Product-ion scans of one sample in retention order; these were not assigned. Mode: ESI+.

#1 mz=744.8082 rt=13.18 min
vs (over 70%) at m/z 472.899.
s (30 to 70%) at m/z 226.952 336.923 362.921 404.910 540.884.
m (10 to 30%) at m/z 90.980 158.963 174.940 215.061 242.924 294.934 325.059 338.929 404.957 430.911 473.909 474.938 498.902 541.894 608.878 634.880.

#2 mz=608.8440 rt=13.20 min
vs (over 70%) at m/z 200.974.
m (10 to 30%) at m/z 158.980 226.976.
w (up to 10%) at m/z 174.959 176.955 227.978 242.947 243.975 294.973 311.079 336.966 362.965 371.204 376.909 378.957 379.002 380.938 403.354 413.910 431.972 437.271 476.950.

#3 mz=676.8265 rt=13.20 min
vs (over 70%) at m/z 226.977 336.964 404.959.
m (10 to 30%) at m/z 133.100 174.962 200.974 242.947 244.948 288.951 306.926 337.964 362.961 378.947 430.961 440.920 447.977 472.954 498.956 540.956 566.949.
w (up to 10%) at m/z 158.981 336.786.

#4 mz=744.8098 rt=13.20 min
vs (over 70%) at m/z 226.974 404.956 472.957.
s (30 to 70%) at m/z 158.985 200.977 242.952 336.967 430.959 608.946.
m (10 to 30%) at m/z 330.942 339.022 362.967 379.933 406.181 431.969 446.939 498.962 541.940 541.973 567.956 582.947 646.906.

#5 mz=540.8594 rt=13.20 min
vs (over 70%) at m/z 200.974.
s (30 to 70%) at m/z 158.980 226.974.
m (10 to 30%) at m/z 132.999 174.959 242.951 295.148.
w (up to 10%) at m/z 106.962 135.022 176.958 228.020 238.932 262.952 266.949 268.979 288.953 300.944 304.928 334.256 334.926 372.940 405.206.

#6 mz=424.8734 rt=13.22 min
vs (over 70%) at m/z 220.983.
m (10 to 30%) at m/z 90.997 158.996 216.966 221.982 227.005 229.011 262.965 288.990.
w (up to 10%) at m/z 148.984 214.963 216.108 219.124 221.182 223.185 223.997 236.068 238.991 289.989 300.995 365.268 407.325.

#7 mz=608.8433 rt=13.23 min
vs (over 70%) at m/z 200.996.
s (30 to 70%) at m/z 227.001.
m (10 to 30%) at m/z 159.001 242.975 255.113 288.985 304.971 337.007 378.982.
w (up to 10%) at m/z 134.014 228.999 268.999 292.972 295.010 305.967 307.051 330.979 337.997 356.990 360.957 422.897 587.108.

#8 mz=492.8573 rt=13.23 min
vs (over 70%) at m/z 220.983.
s (30 to 70%) at m/z 288.985.
m (10 to 30%) at m/z 159.001 227.003 350.969.
w (up to 10%) at m/z 106.971 159.998 195.168 200.996 221.188 221.277 221.991 228.001 238.992 242.978 282.971 286.977 289.983 291.982 292.036 330.982 418.960.

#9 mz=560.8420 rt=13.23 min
vs (over 70%) at m/z 288.987.
s (30 to 70%) at m/z 220.983.
m (10 to 30%) at m/z 159.000 227.004.
w (up to 10%) at m/z 90.997 200.994 214.971 218.979 221.991 262.984 288.946 289.985 291.970 330.979 350.966 352.965 354.983 356.985 366.978 398.983 418.973 425.004.

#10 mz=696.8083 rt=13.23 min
vs (over 70%) at m/z 288.986.
s (30 to 70%) at m/z 227.001.
m (10 to 30%) at m/z 159.000 220.983 289.983 356.992 424.989 486.977.
w (up to 10%) at m/z 174.989 201.025 242.986 337.013 357.998 358.980 411.376 418.986 425.998 492.987 499.025 535.006 554.992 561.237.

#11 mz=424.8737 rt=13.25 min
vs (over 70%) at m/z 220.984.
m (10 to 30%) at m/z 90.997 232.984.
w (up to 10%) at m/z 158.959 159.000 160.005 175.942 206.980 209.130 222.120 227.003 239.000 244.938 277.082 278.977 287.978 288.989 293.203 295.269 357.240 363.269 368.978.

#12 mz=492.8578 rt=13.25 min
vs (over 70%) at m/z 220.985.
s (30 to 70%) at m/z 288.989.
m (10 to 30%) at m/z 159.000 238.996 289.998 314.739 350.964 474.964.
w (up to 10%) at m/z 90.999 104.135 208.940 212.982 217.006 220.950 222.987 290.990 304.978 324.977 339.289 349.409 350.989 466.923.

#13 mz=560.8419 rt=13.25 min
vs (over 70%) at m/z 220.986 288.988.
m (10 to 30%) at m/z 158.997 227.004 289.983.
w (up to 10%) at m/z 135.036 174.977 224.980 290.989 307.001 329.167 330.980 337.144 356.994 359.089 398.989 424.995 428.177 494.341 501.902 504.965 505.923.

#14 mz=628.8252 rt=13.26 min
vs (over 70%) at m/z 288.988.
m (10 to 30%) at m/z 220.986 227.002 486.977.
w (up to 10%) at m/z 90.998 130.172 178.952 216.971 218.972 221.984 224.980 228.015 282.951 289.986 290.993 350.972 352.971 408.952 414.987 415.983 418.975 555.002.

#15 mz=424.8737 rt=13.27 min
vs (over 70%) at m/z 220.960.
m (10 to 30%) at m/z 90.986 154.098 214.948 221.971 226.976 232.953 262.954 288.956 291.160 304.948 319.154.
w (up to 10%) at m/z 139.932 160.937 238.982 260.918 278.952 288.882 289.173 292.932 318.912 326.949.

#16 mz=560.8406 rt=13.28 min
vs (over 70%) at m/z 220.959 288.954.
m (10 to 30%) at m/z 158.982 214.862 221.962 224.966 226.974 262.952 289.965 300.949 343.974 376.900 398.896 441.897 474.891.
w (up to 10%) at m/z 90.987 256.934 308.944 359.075 367.245 410.890 483.364.

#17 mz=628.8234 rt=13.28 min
vs (over 70%) at m/z 288.957.
m (10 to 30%) at m/z 220.959 226.978 289.965 356.954.
w (up to 10%) at m/z 90.983 159.002 227.980 262.941 278.919 282.945 290.986 340.356 346.938 350.938 354.837 405.963 442.898 485.181 486.938 510.838 550.905.

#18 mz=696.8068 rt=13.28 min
vs (over 70%) at m/z 288.957.
s (30 to 70%) at m/z 226.981 289.960.
m (10 to 30%) at m/z 90.985 158.982 161.147 218.951 242.961 292.942 306.933 317.017 357.956 371.920 403.760 424.936 430.964 434.925 440.889 460.925 466.922 589.877 628.912.

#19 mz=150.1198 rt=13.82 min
vs (over 70%) at m/z 135.104.
s (30 to 70%) at m/z 134.097.
m (10 to 30%) at m/z 120.082 136.108.
w (up to 10%) at m/z 56.982 91.053 92.052 93.074 104.049 105.054 106.066 107.075 109.085 115.059 118.067 119.073 121.084 121.963 122.095 133.085 137.111 148.111.

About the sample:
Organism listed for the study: Scleractinia
Acquired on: maXis
Preparation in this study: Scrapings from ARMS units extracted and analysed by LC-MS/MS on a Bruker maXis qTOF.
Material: ARMS unit scrapings
Method: maXis qTOF LC-MS
Setting: coral reef with pH gradient, Papua New Guinea
Project: Papua New Guinea pH gradient ARMS
Repository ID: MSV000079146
